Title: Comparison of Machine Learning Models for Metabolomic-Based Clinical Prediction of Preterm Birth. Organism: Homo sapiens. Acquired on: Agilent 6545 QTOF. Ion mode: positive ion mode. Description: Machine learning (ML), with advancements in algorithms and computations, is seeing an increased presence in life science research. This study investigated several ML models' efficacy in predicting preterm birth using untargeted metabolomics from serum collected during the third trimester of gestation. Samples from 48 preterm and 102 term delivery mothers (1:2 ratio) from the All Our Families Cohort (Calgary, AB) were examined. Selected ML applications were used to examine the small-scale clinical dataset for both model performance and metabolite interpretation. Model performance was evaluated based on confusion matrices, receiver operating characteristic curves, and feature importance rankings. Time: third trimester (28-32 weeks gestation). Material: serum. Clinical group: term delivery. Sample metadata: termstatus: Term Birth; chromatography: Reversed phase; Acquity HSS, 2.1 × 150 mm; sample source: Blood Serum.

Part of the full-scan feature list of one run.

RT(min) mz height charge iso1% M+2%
0.94 318.969 7.2e2 - - -
0.94 398.005 6.4e2 - - -
0.94 453.966 4.8e2 - - -
0.95 160.036 1.3e3 - - -
0.95 170.080 1.2e3 - - -
0.95 129.102 2.8e2 - - -
0.95 219.171 6.4e2 - - -
0.95 300.104 5.0e2 - - -
0.95 339.053 4.8e2 - - -
0.95 249.156 4.7e2 - - -
0.95 337.170 2.8e2 - - -
0.95 220.155 2.6e2 - - -
0.96 164.118 1.1e3 - - -
0.96 100.112 1.1e3 - - -
0.96 169.058 9.2e2 - - -
0.96 261.011 8.9e2 - - -
0.96 331.110 5.9e2 - - -
0.96 537.194 4.3e2 - - -
0.96 263.008 3.6e2 - - -
0.97 304.099 4.9e2 - - -
0.97 231.169 4.1e2 - - -
0.97 214.142 1.2e3 - - -
0.97 231.145 7.1e2 - - -
0.97 108.081 3.4e2 - - -
0.98 134.118 1.4e3 - - -
0.98 142.047 1.3e3 - - -
0.98 306.152 1.2e3 - - -
0.98 176.102 3.8e2 - - -
0.98 182.080 3.7e2 - - -
0.98 143.118 1.1e3 - - -
0.98 176.128 1.0e3 - - -
0.98 218.175 9.5e2 - - -
0.98 234.170 9.1e2 - - -
0.98 180.100 8.0e2 - - -
0.98 152.070 6.2e2 - - -
0.98 124.076 5.8e2 - - -
0.98 154.084 5.7e2 - - -
0.98 123.117 5.5e2 - - -
0.98 446.175 5.2e2 - - -
0.98 198.113 4.6e2 - - -
0.98 238.080 4.2e2 - - -
0.98 162.051 4.1e2 - - -
0.98 170.118 3.9e2 - - -
0.98 275.233 3.3e2 - - -
0.98 346.121 3.0e2 - - -
0.98 309.165 2.7e2 - - -
0.99 395.302 8.9e2 - - -
0.99 178.086 8.1e2 - - -
0.99 172.133 7.5e2 - - -
0.99 208.095 6.3e2 - - -
0.99 270.958 5.6e2 - - -
0.99 190.143 4.8e2 - - -
0.99 156.138 4.5e2 - - -
0.99 439.328 4.3e2 - - -
0.99 247.032 3.8e2 - - -
0.99 397.300 3.6e2 - - -
0.99 230.187 3.1e2 - - -
0.99 201.160 2.8e2 - - -
0.99 262.128 1.2e3 - - -
0.99 241.154 5.3e2 - - -
0.99 157.097 5.1e2 - - -
0.99 204.124 5.0e2 - - -
0.99 217.155 5.0e2 - - -
0.99 230.063 4.5e2 - - -
0.99 204.159 4.4e2 - - -
0.99 299.145 3.9e2 - - -
0.99 216.122 2.6e2 - - -
1.00 146.092 1.1e3 - - -
1.00 133.080 1.0e3 - - -
1.00 282.118 8.5e2 - - -
1.00 219.084 7.2e2 - - -
1.00 116.107 6.3e2 - - -
1.00 216.160 6.0e2 - - -
1.00 247.079 5.8e2 - - -
1.00 215.139 4.5e2 - - -
1.00 245.075 4.5e2 - - -
1.00 168.077 4.0e2 - - -
1.00 211.107 2.7e2 - - -
1.00 129.066 9.5e2 - - -
1.00 252.107 9.4e2 - - -
1.00 190.107 5.8e2 - - -
1.00 224.090 5.4e2 - - -
1.00 215.176 4.6e2 - - -
1.00 185.099 4.3e2 - - -
1.00 328.222 4.0e2 - - -
1.00 245.150 3.7e2 - - -
1.00 303.133 3.6e2 - - -
1.00 216.975 3.4e2 - - -
1.01 231.084 1.1e3 - - -
1.01 187.110 4.9e2 - - -
1.01 337.146 4.2e2 - - -
1.01 120.066 1.4e3 - - -
1.01 90.055 5.3e2 - - -
1.01 194.118 4.7e2 - - -
1.02 309.129 7.2e2 - - -
1.02 278.123 7.1e2 - - -
1.02 172.041 5.7e2 - - -
1.02 159.028 4.6e2 - - -
1.02 158.092 3.6e2 - - -
1.02 226.118 3.4e2 - - -
1.02 266.123 3.1e2 - - -
1.02 217.103 2.8e2 - - -
1.03 70.065 8.3e2 - - -
1.03 194.556 6.4e2 - - -
1.03 156.102 4.1e2 - - -
1.03 276.216 8.2e2 - - -
1.03 159.063 7.3e2 - - -
1.03 123.092 6.6e2 - - -
1.03 128.070 6.4e2 - - -
1.03 234.066 5.1e2 - - -
1.03 104.071 4.9e2 - - -
1.03 281.141 4.4e2 - - -
1.03 249.096 3.3e2 - - -
1.04 192.087 7.7e2 - - -
1.04 202.108 1.3e3 - - -
1.04 127.072 3.5e2 - - -
1.05 126.055 1.0e3 - - -
1.05 284.169 1.0e3 - - -
1.05 291.104 9.5e2 - - -
1.05 133.032 8.2e2 - - -
1.05 229.119 7.6e2 - - -
1.05 188.092 4.6e2 - - -
1.05 93.055 4.0e2 - - -
1.05 172.096 3.3e2 - - -
1.05 127.048 1.2e3 - - -
1.05 218.102 1.0e3 - - -
1.05 160.097 6.5e2 - - -
1.05 173.042 5.7e2 - - -
1.05 162.076 4.3e2 - - -
1.06 184.058 4.8e2 - - -
1.06 170.040 3.8e2 - - -
1.06 176.092 3.7e2 - - -
1.06 224.064 3.0e2 - - -
1.06 140.032 1.0e3 - - -
1.06 217.120 6.5e2 - - -
1.06 90.091 5.8e2 - - -
1.06 209.090 3.7e2 - - -
1.07 220.118 6.2e2 - - -
1.08 167.091 1.3e3 - - -
1.09 119.015 3.1e2 - - -
1.09 102.055 4.5e2 - - -
1.10 174.112 7.4e2 - - -
1.10 149.080 2.8e2 - - -
1.11 98.984 5.7e2 - - -
1.11 108.913 3.3e2 - - -
1.11 347.041 2.9e2 - - -
1.13 223.048 1.2e3 - - -
1.13 182.951 9.3e2 - - -
1.13 143.031 7.4e2 - - -
1.13 100.076 5.2e2 - - -
1.13 224.936 4.9e2 - - -
1.13 213.122 3.9e2 - - -
1.13 96.044 1.5e3 - - -
1.13 133.926 6.0e2 - - -
1.13 184.949 4.6e2 - - -
1.13 95.505 3.4e2 - - -
1.14 202.060 6.9e2 - - -
1.14 172.956 6.1e2 - - -
1.14 112.991 8.1e2 - - -
1.14 152.032 7.6e2 - - -
1.14 94.018 6.2e2 - - -
1.14 140.040 4.3e2 - - -
1.15 131.930 1.5e3 - - -
1.15 147.031 5.0e2 - - -
1.15 166.978 4.6e2 - - -
1.15 169.989 3.3e2 - - -
1.15 104.040 1.0e3 - - -
1.15 176.550 9.1e2 - - -
1.15 286.044 6.6e2 - - -
1.15 120.014 6.6e2 - - -
1.16 81.010 1.1e3 - - -
1.16 115.018 3.7e2 - - -
1.16 188.000 1.2e3 - - -
1.16 88.018 3.2e2 - - -
1.16 164.984 2.8e2 - - -
1.16 141.072 2.8e2 - - -
1.17 215.070 1.1e3 - - -
1.17 313.080 8.5e2 - - -
1.17 105.935 3.2e2 - - -
1.18 157.083 7.9e2 - - -
1.18 191.972 7.1e2 - - -
1.18 146.973 7.0e2 - - -
1.18 289.020 4.1e2 - - -
1.18 161.029 3.9e2 - - -
1.18 943.987 3.3e2 - - -
1.18 244.994 3.9e2 - - -
1.18 90.008 3.7e2 - - -
1.19 75.010 1.6e3 - - -
1.19 85.498 1.0e3 - - -
1.19 193.997 9.1e2 - - -
1.19 136.048 8.2e2 - - -
1.19 155.030 3.8e2 - - -
1.19 111.968 3.6e2 - - -
1.19 137.019 5.8e2 - - -
1.19 130.966 4.2e2 - - -
1.19 198.990 3.1e2 - - -
1.20 90.507 6.5e2 - - -
1.20 78.997 5.1e2 - - -
1.20 87.020 4.6e2 - - -
1.20 270.057 3.1e2 - - -
